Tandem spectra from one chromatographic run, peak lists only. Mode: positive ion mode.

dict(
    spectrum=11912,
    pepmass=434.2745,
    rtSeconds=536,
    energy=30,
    mz_values=np.array([338.6599,178.1024,140.8903,128.8562,99.9654,88.1116,59.0603]),
    intensity_values=np.array([49,46,60,55,47,90,100])
)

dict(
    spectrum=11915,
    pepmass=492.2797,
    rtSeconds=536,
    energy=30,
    mz_values=np.array([104.9333,102.1276,88.1126,70.0608]),
    intensity_values=np.array([53,100,53,47])
)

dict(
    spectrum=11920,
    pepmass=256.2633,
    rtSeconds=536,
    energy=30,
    mz_values=np.array([256.2638,136.0311,111.0013]),
    intensity_values=np.array([100,19,18])
)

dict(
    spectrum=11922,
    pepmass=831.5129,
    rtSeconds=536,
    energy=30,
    mz_values=np.array([185.0765,184.0732,124.9995]),
    intensity_values=np.array([10,100,2])
)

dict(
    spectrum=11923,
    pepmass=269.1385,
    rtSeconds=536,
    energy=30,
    mz_values=np.array([196.0259,146.0335,130.9162,96.7004]),
    intensity_values=np.array([100,94,92,95])
)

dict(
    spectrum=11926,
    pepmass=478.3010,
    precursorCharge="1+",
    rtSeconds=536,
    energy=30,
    mz_values=np.array([453.0666,353.4144,230.3736,176.6876,100.7005,99.1917,88.1119,58.3589]),
    intensity_values=np.array([15,11,11,14,12,12,100,11])
)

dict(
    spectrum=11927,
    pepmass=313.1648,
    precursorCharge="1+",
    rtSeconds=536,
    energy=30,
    mz_values=np.array([249.9288,234.8952,203.9897,117.0072,110.1064,75.8951]),
    intensity_values=np.array([84,100,87,84,83,75])
)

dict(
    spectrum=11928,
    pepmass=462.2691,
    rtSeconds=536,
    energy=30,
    mz_values=np.array([347.6876,232.8065,118.8729,102.1276,97.0642,88.1118,75.0021,59.0601]),
    intensity_values=np.array([81,72,65,87,73,90,71,100])
)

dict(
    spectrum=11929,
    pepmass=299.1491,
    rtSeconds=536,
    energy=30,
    mz_values=np.array([52.4242]),
    intensity_values=np.array([100])
)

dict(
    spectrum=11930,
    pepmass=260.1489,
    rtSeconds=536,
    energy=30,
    mz_values=np.array([142.8085,100.2541,95.3451,94.4509,69.0634,63.3799]),
    intensity_values=np.array([100,77,83,97,78,80])
)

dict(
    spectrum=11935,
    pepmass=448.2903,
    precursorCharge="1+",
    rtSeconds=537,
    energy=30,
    mz_values=np.array([185.0953,123.0809,97.0644,88.1119]),
    intensity_values=np.array([20,25,39,100])
)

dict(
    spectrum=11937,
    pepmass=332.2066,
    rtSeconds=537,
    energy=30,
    mz_values=np.array([298.1146,205.8823,196.0192,169.0856,88.1120,84.0398]),
    intensity_values=np.array([52,56,51,69,100,55])
)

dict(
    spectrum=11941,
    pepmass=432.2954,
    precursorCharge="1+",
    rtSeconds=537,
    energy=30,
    mz_values=np.array([247.3861,99.0441,92.5408,88.1117]),
    intensity_values=np.array([22,26,21,100])
)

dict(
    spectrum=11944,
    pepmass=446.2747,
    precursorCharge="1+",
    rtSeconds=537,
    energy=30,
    mz_values=np.array([353.3849,236.2316,175.1134,102.1274,88.1118]),
    intensity_values=np.array([31,29,31,42,100])
)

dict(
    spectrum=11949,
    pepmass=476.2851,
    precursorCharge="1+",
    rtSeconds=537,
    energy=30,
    mz_values=np.array([350.3950,194.8606,101.0592,88.1126]),
    intensity_values=np.array([75,63,76,100])
)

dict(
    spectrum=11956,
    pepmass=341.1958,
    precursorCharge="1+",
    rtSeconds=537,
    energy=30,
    mz_values=np.array([220.5536,191.9076,146.7135,123.4183,72.9338,60.0972]),
    intensity_values=np.array([86,100,88,90,87,91])
)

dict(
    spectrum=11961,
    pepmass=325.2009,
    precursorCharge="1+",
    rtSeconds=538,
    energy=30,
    mz_values=np.array([194.7334,52.2301]),
    intensity_values=np.array([99,100])
)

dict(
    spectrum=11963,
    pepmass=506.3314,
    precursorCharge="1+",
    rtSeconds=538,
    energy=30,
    mz_values=np.array([180.1429,97.0647,95.0865,88.1121,59.0608,57.9051]),
    intensity_values=np.array([37,35,36,100,33,37])
)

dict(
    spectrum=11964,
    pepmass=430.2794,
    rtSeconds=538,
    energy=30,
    mz_values=np.array([136.7110,115.0712,114.9014,97.4596,88.1121,69.5203,65.1970,59.8446,54.1532]),
    intensity_values=np.array([29,29,28,28,100,25,29,33,32])
)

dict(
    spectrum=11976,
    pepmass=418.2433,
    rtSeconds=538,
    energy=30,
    mz_values=np.array([312.6714,88.1121,74.9356,59.0603]),
    intensity_values=np.array([51,100,49,58])
)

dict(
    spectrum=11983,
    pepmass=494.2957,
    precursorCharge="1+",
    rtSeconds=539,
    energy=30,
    mz_values=np.array([413.8541,97.0644,59.0604]),
    intensity_values=np.array([94,85,100])
)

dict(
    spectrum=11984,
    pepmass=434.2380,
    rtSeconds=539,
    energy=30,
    mz_values=np.array([291.2574,215.1658,135.0782,88.1122]),
    intensity_values=np.array([30,28,25,100])
)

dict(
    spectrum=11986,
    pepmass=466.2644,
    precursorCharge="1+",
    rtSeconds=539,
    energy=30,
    mz_values=np.array([345.0254,256.8082,241.2725,131.1342,88.9116,52.9295]),
    intensity_values=np.array([82,86,76,96,100,93])
)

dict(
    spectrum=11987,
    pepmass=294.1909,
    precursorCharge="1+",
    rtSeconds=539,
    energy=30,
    mz_values=np.array([164.0748,70.9433,57.2428,51.7135]),
    intensity_values=np.array([100,92,89,93])
)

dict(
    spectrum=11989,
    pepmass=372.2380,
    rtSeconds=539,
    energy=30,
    mz_values=np.array([195.3821,114.9046,95.1798,89.2116,88.1121,87.1659,59.0602]),
    intensity_values=np.array([27,27,24,21,100,22,25])
)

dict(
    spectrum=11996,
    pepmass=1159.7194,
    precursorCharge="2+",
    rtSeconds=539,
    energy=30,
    mz_values=np.array([2116.2859,1701.0665,1142.2347,1141.7261,1141.2306,1140.7277,1034.1556,958.6033,216.1236,166.1591]),
    intensity_values=np.array([18,16,39,82,100,17,15,13,20,35])
)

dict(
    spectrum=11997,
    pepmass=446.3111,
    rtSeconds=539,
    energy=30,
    mz_values=np.array([253.3014,88.1119,65.7445]),
    intensity_values=np.array([24,100,23])
)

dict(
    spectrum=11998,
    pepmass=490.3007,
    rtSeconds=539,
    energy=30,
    mz_values=np.array([375.0393,319.0650,97.0650,88.1119,59.0603,57.0736]),
    intensity_values=np.array([27,32,34,100,32,28])
)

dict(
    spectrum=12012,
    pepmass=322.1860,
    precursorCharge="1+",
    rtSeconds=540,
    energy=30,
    mz_values=np.array([172.7502,138.3366,95.2411,95.0409,58.2689,56.5744]),
    intensity_values=np.array([97,87,81,85,100,78])
)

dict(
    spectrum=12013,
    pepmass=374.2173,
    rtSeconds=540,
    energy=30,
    mz_values=np.array([279.8371,88.1117,74.0963,59.0603]),
    intensity_values=np.array([30,100,49,38])
)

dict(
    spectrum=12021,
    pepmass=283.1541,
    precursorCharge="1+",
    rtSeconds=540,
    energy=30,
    mz_values=np.array([279.7167,214.2107,202.9555,167.1057,162.9032,69.9856,65.9454,58.9698,55.9421,51.0810]),
    intensity_values=np.array([91,83,83,84,94,83,85,100,89,83])
)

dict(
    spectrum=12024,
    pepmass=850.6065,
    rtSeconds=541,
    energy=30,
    mz_values=np.array([478.4301,439.0602,235.1647,184.0730]),
    intensity_values=np.array([14,18,15,100])
)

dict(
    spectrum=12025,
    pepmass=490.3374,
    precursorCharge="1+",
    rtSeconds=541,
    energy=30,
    mz_values=np.array([202.1538,148.9774,123.0800,88.1120,59.0604]),
    intensity_values=np.array([26,26,29,100,41])
)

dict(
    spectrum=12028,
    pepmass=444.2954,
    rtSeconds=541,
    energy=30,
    mz_values=np.array([243.7787,120.8361,102.1274,88.1120,64.9518,59.0603]),
    intensity_values=np.array([43,45,43,100,45,55])
)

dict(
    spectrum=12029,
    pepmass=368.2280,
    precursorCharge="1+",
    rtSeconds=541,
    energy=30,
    mz_values=np.array([221.0260,111.9321,101.8517,83.9066]),
    intensity_values=np.array([98,97,92,100])
)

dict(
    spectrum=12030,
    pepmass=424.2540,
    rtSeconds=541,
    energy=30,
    mz_values=np.array([293.8999,88.1123,51.5553]),
    intensity_values=np.array([100,98,98])
)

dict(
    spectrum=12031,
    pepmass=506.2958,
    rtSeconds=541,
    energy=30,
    mz_values=np.array([360.0205,118.9592,107.8507,97.0641,88.1118,59.0603]),
    intensity_values=np.array([41,35,39,43,100,55])
)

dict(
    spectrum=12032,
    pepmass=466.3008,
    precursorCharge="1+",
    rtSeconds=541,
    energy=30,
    mz_values=np.array([160.4020,154.2701,101.0603,92.2091,60.4058]),
    intensity_values=np.array([78,70,100,76,71])
)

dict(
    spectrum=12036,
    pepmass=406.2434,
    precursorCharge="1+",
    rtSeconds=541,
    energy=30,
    mz_values=np.array([222.0811,103.0514,95.1096,88.1119]),
    intensity_values=np.array([57,47,47,100])
)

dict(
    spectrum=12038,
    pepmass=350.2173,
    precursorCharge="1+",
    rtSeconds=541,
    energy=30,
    mz_values=np.array([162.0954,132.2034,76.9078,68.0738,53.4163]),
    intensity_values=np.array([88,100,89,96,91])
)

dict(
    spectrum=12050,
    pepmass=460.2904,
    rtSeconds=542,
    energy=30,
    mz_values=np.array([383.3191,356.1446,159.0654,119.0857,88.1120]),
    intensity_values=np.array([46,29,100,86,75])
)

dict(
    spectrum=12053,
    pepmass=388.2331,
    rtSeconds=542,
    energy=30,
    mz_values=np.array([281.4179,168.0075,110.2357,88.1119,78.9091]),
    intensity_values=np.array([14,16,17,100,15])
)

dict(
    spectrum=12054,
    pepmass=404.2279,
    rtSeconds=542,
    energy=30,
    mz_values=np.array([358.9190,170.3590,94.0203,88.1121,75.6465,74.4248,53.7784,53.2593,51.7772]),
    intensity_values=np.array([28,29,33,100,24,27,30,29,32])
)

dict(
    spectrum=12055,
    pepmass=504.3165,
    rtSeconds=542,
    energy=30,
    mz_values=np.array([447.3564,422.8755,196.0975,88.1121]),
    intensity_values=np.array([27,32,29,100])
)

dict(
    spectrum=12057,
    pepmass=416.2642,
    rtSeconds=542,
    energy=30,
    mz_values=np.array([149.9557,88.1120,79.0712,74.0968,64.0447,59.0602]),
    intensity_values=np.array([31,100,33,36,35,41])
)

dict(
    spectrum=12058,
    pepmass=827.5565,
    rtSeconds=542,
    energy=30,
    mz_values=np.array([769.4724,645.4855,638.5276,627.1609,611.5052,327.2898,184.0737,146.9821,119.0859,102.0549]),
    intensity_values=np.array([28,87,42,19,50,43,100,46,22,28])
)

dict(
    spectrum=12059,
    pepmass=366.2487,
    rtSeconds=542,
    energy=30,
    mz_values=np.array([274.7748,246.0053,218.3916]),
    intensity_values=np.array([100,85,93])
)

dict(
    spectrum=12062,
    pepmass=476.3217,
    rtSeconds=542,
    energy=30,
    mz_values=np.array([279.4336,109.2997,97.0647,90.6290,88.1119,65.6959,59.0603]),
    intensity_values=np.array([33,37,35,33,100,31,65])
)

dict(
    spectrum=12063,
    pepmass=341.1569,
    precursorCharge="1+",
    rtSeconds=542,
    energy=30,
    mz_values=np.array([228.1711,214.6355]),
    intensity_values=np.array([81,100])
)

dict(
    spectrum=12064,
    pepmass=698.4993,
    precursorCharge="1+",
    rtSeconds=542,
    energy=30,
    mz_values=np.array([408.0820,335.5575,267.2673,240.4836,136.4264,119.4928,119.0854]),
    intensity_values=np.array([60,62,58,57,54,59,100])
)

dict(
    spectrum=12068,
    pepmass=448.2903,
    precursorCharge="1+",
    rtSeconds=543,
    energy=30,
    mz_values=np.array([415.4175,321.2732,259.1005,231.0538,118.1355,113.0589,106.0319,88.1119]),
    intensity_values=np.array([16,14,15,15,16,15,17,100])
)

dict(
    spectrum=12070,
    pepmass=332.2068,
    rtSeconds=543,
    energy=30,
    mz_values=np.array([269.3734,88.1120,62.1293,51.7084]),
    intensity_values=np.array([68,100,76,69])
)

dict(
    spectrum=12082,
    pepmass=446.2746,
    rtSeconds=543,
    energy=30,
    mz_values=np.array([278.8069,124.1770,107.3776,102.1281,88.1119,66.3224]),
    intensity_values=np.array([25,22,22,29,100,21])
)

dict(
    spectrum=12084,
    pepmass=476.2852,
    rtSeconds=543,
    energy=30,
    mz_values=np.array([408.9492,172.0337,135.8885,99.0440,88.1116,74.0963,59.0605]),
    intensity_values=np.array([35,36,33,46,100,54,56])
)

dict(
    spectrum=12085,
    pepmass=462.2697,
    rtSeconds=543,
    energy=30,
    mz_values=np.array([351.2560,102.1272,97.0651,88.1119,66.9749]),
    intensity_values=np.array([40,77,53,100,39])
)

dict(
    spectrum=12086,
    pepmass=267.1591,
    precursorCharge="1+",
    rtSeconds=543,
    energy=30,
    mz_values=np.array([267.1565,261.4836,123.0807]),
    intensity_values=np.array([88,61,100])
)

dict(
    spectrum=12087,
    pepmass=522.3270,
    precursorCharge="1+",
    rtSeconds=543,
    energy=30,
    mz_values=np.array([424.4883,404.6765,360.6719,212.1030,97.0645,88.1117]),
    intensity_values=np.array([54,65,62,63,59,100])
)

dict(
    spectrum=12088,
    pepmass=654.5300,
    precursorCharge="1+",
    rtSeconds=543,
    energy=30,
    mz_values=np.array([654.5278,440.4112,123.1171,105.0169,102.0912]),
    intensity_values=np.array([100,91,54,16,29])
)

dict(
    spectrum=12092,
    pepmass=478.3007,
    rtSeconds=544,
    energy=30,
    mz_values=np.array([101.1188,100.0010,88.1119,79.0807]),
    intensity_values=np.array([8,11,100,10])
)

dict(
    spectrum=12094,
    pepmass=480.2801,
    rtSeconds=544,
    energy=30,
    mz_values=np.array([313.2165,99.0437,88.1121,79.1037]),
    intensity_values=np.array([93,100,98,81])
)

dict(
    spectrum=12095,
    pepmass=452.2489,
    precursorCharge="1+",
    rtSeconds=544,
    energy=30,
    mz_values=np.array([158.3908,133.0854,72.1323,69.6966,56.6436,56.6205]),
    intensity_values=np.array([95,100,98,85,97,79])
)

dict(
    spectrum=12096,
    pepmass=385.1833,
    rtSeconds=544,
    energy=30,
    mz_values=np.array([108.1118,97.0647,88.1121]),
    intensity_values=np.array([62,97,100])
)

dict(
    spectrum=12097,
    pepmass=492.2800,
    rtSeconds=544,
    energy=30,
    mz_values=np.array([410.9256,218.0388,102.1280,88.1123,59.0601,58.9308]),
    intensity_values=np.array([49,46,100,63,65,49])
)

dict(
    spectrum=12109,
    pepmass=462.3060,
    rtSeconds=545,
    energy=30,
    mz_values=np.array([289.8369,212.0429,123.0794,123.0433,102.1274,97.0643,88.1120,59.0603,51.0353]),
    intensity_values=np.array([42,36,51,37,86,53,100,37,34])
)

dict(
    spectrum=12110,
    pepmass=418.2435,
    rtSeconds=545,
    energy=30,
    mz_values=np.array([330.7801,102.1270,88.1121,74.0965,59.0604]),
    intensity_values=np.array([32,44,100,47,40])
)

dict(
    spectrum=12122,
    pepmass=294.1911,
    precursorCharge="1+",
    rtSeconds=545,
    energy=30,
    mz_values=np.array([175.5826,164.7434,160.7978,103.7573,86.6303,66.7222]),
    intensity_values=np.array([84,80,73,83,100,82])
)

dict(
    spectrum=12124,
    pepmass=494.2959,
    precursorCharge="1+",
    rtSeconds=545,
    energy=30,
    mz_values=np.array([376.7737,259.2391,214.9565,206.0895,167.8466,62.0938,54.9014]),
    intensity_values=np.array([100,89,92,79,85,91,85])
)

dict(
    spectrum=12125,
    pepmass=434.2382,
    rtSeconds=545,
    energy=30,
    mz_values=np.array([407.9680,247.7679,123.0801,97.0649,88.1119,74.0961]),
    intensity_values=np.array([63,62,59,79,100,69])
)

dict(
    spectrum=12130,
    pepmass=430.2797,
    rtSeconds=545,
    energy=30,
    mz_values=np.array([414.0813,242.1477,163.1174,88.1122]),
    intensity_values=np.array([26,26,35,100])
)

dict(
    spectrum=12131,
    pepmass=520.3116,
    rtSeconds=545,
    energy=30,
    mz_values=np.array([440.9634,243.7252,214.1194,146.6770,77.7136]),
    intensity_values=np.array([93,94,90,100,93])
)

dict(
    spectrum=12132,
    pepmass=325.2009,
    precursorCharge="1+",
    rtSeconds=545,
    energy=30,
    mz_values=np.array([277.2589,119.7240,101.6706,84.4146,74.5901,58.5409,56.7899,56.7577]),
    intensity_values=np.array([87,100,99,81,82,92,83,80])
)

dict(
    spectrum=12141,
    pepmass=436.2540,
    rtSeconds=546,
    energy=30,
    mz_values=np.array([212.9420,167.0339,149.0233,99.1173,74.0966]),
    intensity_values=np.array([10,18,100,10,11])
)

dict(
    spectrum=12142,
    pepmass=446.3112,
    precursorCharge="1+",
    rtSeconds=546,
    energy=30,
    mz_values=np.array([182.3510,172.2614,132.6334,126.8115,88.1119,74.0962,55.7670]),
    intensity_values=np.array([20,19,22,20,100,23,24])
)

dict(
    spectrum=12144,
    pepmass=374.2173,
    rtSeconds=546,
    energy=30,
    mz_values=np.array([208.5649,123.4000,88.1120,74.0965,51.5367]),
    intensity_values=np.array([29,30,100,32,27])
)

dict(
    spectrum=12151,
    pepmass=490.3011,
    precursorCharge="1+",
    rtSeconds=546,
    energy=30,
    mz_values=np.array([163.8169,91.6663,88.1120,76.1141]),
    intensity_values=np.array([26,26,100,33])
)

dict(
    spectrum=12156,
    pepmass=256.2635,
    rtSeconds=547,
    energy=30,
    mz_values=np.array([256.2626,202.0691,170.8270,118.1410,55.0099]),
    intensity_values=np.array([100,19,16,18,19])
)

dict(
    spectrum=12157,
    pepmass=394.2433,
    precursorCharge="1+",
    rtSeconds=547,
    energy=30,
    mz_values=np.array([351.4156,169.7936,154.1807,60.9998]),
    intensity_values=np.array([92,91,89,100])
)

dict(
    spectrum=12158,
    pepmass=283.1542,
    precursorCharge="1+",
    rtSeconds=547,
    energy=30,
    mz_values=np.array([283.1510,84.7572,84.6746]),
    intensity_values=np.array([100,58,58])
)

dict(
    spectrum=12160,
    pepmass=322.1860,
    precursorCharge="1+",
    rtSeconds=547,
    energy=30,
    mz_values=np.array([74.4903,59.2810,58.0656,52.2082]),
    intensity_values=np.array([91,85,95,100])
)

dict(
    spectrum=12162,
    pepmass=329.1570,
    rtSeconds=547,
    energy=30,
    mz_values=np.array([329.1596,124.9492,108.5310,59.5467,50.1200]),
    intensity_values=np.array([100,86,72,86,69])
)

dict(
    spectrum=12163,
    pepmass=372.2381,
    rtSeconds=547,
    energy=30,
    mz_values=np.array([274.7077,219.8824,213.8073,187.8500,141.1416,88.1120,59.0603]),
    intensity_values=np.array([43,38,34,35,34,100,46])
)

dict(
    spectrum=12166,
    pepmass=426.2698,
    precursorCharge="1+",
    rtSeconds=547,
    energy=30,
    mz_values=np.array([313.0550,242.4041,134.3530,123.7050,113.3612,98.5437,92.9245,51.2228]),
    intensity_values=np.array([96,100,89,80,73,72,69,76])
)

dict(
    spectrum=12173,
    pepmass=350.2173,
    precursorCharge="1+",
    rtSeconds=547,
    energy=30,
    mz_values=np.array([222.8119,113.1543,80.3089,71.9787]),
    intensity_values=np.array([93,95,100,98])
)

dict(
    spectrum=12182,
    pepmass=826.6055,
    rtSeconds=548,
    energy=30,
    mz_values=np.array([670.8075,637.5167,353.3055,184.0735]),
    intensity_values=np.array([5,31,22,100])
)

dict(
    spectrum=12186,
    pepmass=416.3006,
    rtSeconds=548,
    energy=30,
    mz_values=np.array([352.0895,102.1276,93.9753,88.1119,51.9612]),
    intensity_values=np.array([32,32,33,100,35])
)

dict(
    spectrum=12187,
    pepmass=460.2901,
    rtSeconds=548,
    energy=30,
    mz_values=np.array([360.1112,304.2401,159.0654,119.0850,88.1119,65.8876]),
    intensity_values=np.array([34,37,100,47,88,34])
)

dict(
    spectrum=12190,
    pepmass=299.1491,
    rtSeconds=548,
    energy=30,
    mz_values=np.array([299.1505,136.8351,128.4833,118.4490,70.2236,60.5799]),
    intensity_values=np.array([100,78,85,95,74,86])
)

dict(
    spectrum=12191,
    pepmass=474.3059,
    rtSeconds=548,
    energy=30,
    mz_values=np.array([142.9687,101.9715,88.1119,59.0602]),
    intensity_values=np.array([37,44,100,68])
)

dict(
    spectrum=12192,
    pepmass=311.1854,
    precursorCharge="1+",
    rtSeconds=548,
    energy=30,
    mz_values=np.array([274.9091,264.3152,260.0719,254.9309,232.9502,136.9031,123.1178,109.1016,71.9244,60.9686]),
    intensity_values=np.array([97,100,99,87,84,88,84,96,87,96])
)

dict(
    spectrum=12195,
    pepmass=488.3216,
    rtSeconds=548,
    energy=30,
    mz_values=np.array([292.9400,289.1038,195.0861,141.8499,88.1119]),
    intensity_values=np.array([64,71,70,71,100])
)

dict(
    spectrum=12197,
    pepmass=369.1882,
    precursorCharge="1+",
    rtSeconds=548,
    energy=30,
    mz_values=np.array([270.8440,198.8490,84.9691,55.9527]),
    intensity_values=np.array([97,95,100,100])
)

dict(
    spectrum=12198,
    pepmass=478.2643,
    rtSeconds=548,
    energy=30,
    mz_values=np.array([334.7810,109.9805,88.1119,59.0604]),
    intensity_values=np.array([11,10,100,11])
)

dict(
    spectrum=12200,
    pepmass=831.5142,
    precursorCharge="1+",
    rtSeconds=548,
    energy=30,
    mz_values=np.array([659.5038,571.5538,334.3040,195.0042,185.0751,184.0728,129.9497,91.8975]),
    intensity_values=np.array([12,15,6,32,7,100,6,7])
)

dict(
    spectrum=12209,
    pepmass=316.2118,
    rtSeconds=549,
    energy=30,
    mz_values=np.array([316.2142,220.7974,111.0444,102.9317,65.0908]),
    intensity_values=np.array([100,47,59,55,63])
)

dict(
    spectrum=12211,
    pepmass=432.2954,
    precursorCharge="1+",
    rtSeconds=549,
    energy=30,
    mz_values=np.array([159.0645,153.8824,119.0850,97.0651,88.1122,59.0603]),
    intensity_values=np.array([40,26,26,33,100,30])
)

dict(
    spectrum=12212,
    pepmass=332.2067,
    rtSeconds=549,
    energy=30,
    mz_values=np.array([313.8015,169.0856,143.4093,91.3551,64.7626,57.1010]),
    intensity_values=np.array([54,100,53,62,52,53])
)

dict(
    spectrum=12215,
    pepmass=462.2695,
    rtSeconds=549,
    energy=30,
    mz_values=np.array([123.0808,88.1120,78.9953,59.0604,51.0380]),
    intensity_values=np.array([57,100,47,79,45])
)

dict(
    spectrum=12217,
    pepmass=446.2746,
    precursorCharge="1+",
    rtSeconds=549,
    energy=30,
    mz_values=np.array([123.8688,123.0804,102.1276,88.1121]),
    intensity_values=np.array([23,29,32,100])
)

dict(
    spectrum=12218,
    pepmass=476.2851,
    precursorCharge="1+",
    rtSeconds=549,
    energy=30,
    mz_values=np.array([157.1131,123.0810,88.1122,60.9923,59.0604]),
    intensity_values=np.array([37,42,100,35,53])
)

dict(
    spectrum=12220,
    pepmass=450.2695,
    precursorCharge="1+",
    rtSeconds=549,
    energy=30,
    mz_values=np.array([440.2309,365.3565,180.9205,88.1120,59.0604]),
    intensity_values=np.array([33,37,30,100,37])
)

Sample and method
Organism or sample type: Caenorhabditis elegans
Mass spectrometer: Thermo Orbitrap ID-X Tribrid
Study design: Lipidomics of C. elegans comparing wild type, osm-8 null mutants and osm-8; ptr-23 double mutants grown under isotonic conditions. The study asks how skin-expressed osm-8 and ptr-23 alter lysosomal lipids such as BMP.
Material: whole worms (day 1 adults)
Medium: NGM plates with OP50, 51 mM NaCl
Genotype: osm-8(dr170) mutant
Method: positive mode lipidomics, C18
Time: day 1 adult
Study: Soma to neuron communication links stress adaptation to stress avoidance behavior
